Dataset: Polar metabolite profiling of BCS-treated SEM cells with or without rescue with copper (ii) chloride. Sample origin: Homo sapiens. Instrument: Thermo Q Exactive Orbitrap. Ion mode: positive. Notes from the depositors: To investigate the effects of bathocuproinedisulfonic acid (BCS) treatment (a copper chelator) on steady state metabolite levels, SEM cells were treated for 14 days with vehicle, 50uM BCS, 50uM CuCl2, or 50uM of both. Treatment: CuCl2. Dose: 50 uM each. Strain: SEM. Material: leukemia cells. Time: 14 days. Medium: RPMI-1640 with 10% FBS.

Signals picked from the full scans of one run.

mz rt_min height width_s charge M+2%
684.196 7.55 7.2e4 16 - -
119.049 7.58 7.5e5 13 - -
144.096 7.58 5.3e5 15 - -
129.092 7.58 3.2e5 13 - -
194.113 7.58 2.4e5 15 - -
155.071 7.58 1.5e5 18 - -
168.123 7.58 1.3e5 145 - -
121.065 7.58 1.3e5 12 - -
126.103 7.58 9.6e4 36 - -
137.060 7.58 9.3e4 18 - -
114.072 7.58 9.0e4 9 - -
139.018 7.58 8.8e4 33 - -
98.077 7.58 8.4e4 9 - -
208.170 7.58 7.9e4 37 - -
179.128 7.58 7.1e4 21 - -
430.239 7.58 6.3e4 9 - -
141.066 7.60 2.6e5 21 - -
153.066 7.60 2.5e5 15 - -
118.065 7.60 2.0e5 18 - -
91.054 7.60 1.6e5 33 - -
126.073 7.60 1.2e5 13 - -
212.104 7.60 1.1e5 16 - -
270.085 7.60 9.3e4 9 - -
412.388 7.60 8.0e4 30 - -
274.274 7.60 6.4e4 9 - -
201.051 7.60 6.4e4 10 - -
219.097 7.63 5.5e5 21 - -
146.081 7.63 1.7e5 33 - -
192.120 7.63 9.8e4 9 - -
137.096 7.63 8.4e4 45 - -
127.089 7.63 8.1e4 9 - -
126.055 7.63 6.2e4 25 - -
229.154 7.65 2.0e5 15 - -
285.107 7.65 1.2e5 25 - -
506.171 7.65 1.1e5 10 - -
428.383 7.65 1.0e5 40 - -
177.055 7.65 9.3e4 52 - -
428.092 7.65 8.8e4 7 - -
336.325 7.65 7.3e4 33 - -
380.993 7.65 7.3e4 13 - -
786.158 7.67 2.9e5 10 1 -
440.942 7.67 1.9e5 47 - -
302.243 7.67 1.1e5 49 - -
293.195 7.67 7.9e4 36 - -
261.242 7.67 7.2e4 15 - -
186.124 7.70 1.3e5 53 - -
215.175 7.70 9.8e4 13 - -
370.166 7.70 9.5e4 46 - -
168.113 7.70 9.2e4 12 - -
170.081 7.70 9.1e4 34 - -
87.104 7.70 8.6e4 21 - -
125.107 7.70 7.5e4 31 - -
197.154 7.70 6.7e4 21 - -
252.159 7.70 6.5e4 21 - -
127.050 7.70 6.3e4 15 - -
177.160 7.72 3.7e5 39 - -
123.040 7.72 1.4e5 47 - -
116.107 7.72 7.3e4 27 - -
222.112 7.72 6.2e4 10 - -
316.176 7.75 7.8e4 43 - -
204.123 7.75 6.6e4 13 - -
169.061 7.77 7.1e5 19 - -
359.012 7.77 3.9e5 34 1 -
89.034 7.77 2.4e5 13 - -
374.985 7.77 1.2e5 31 - -
151.050 7.77 1.0e5 19 - -
161.092 7.77 8.3e4 15 - -
226.071 7.77 7.5e4 16 - -
161.096 7.77 7.0e4 24 - -
202.144 7.77 6.4e4 6 - -
250.051 7.80 3.3e5 80 - -
199.071 7.80 8.5e4 33 - -
102.091 7.80 6.9e4 22 - -
261.108 7.82 2.0e5 39 - -
222.133 7.82 1.5e5 10 - -
535.980 7.82 1.0e5 9 - -
265.032 7.82 8.6e4 9 - -
251.988 7.82 8.2e4 24 - -
146.165 7.82 7.9e4 33 - -
391.959 7.82 7.4e4 15 - -
282.115 7.82 7.0e4 10 - -
178.134 7.82 6.7e4 9 - -
236.014 7.85 4.3e5 27 - -
533.983 7.85 2.3e5 12 - -
176.128 7.85 1.0e5 18 - -
274.103 7.87 7.2e5 12 1 -
201.087 7.87 4.8e5 12 - -
144.102 7.87 2.8e5 16 - -
230.113 7.87 1.7e5 15 - -
183.076 7.87 1.3e5 15 - -
172.024 7.87 8.4e4 22 - -
221.085 7.87 6.9e4 9 - -
396.996 7.87 6.4e4 13 - -
277.089 7.90 6.2e5 15 - -
170.129 7.90 5.2e5 30 - -
134.081 7.90 1.7e5 25 - -
293.063 7.90 9.2e4 10 - -
272.134 7.90 8.7e4 9 - -
318.128 7.90 8.2e4 6 - -
155.081 7.90 7.9e4 19 - -
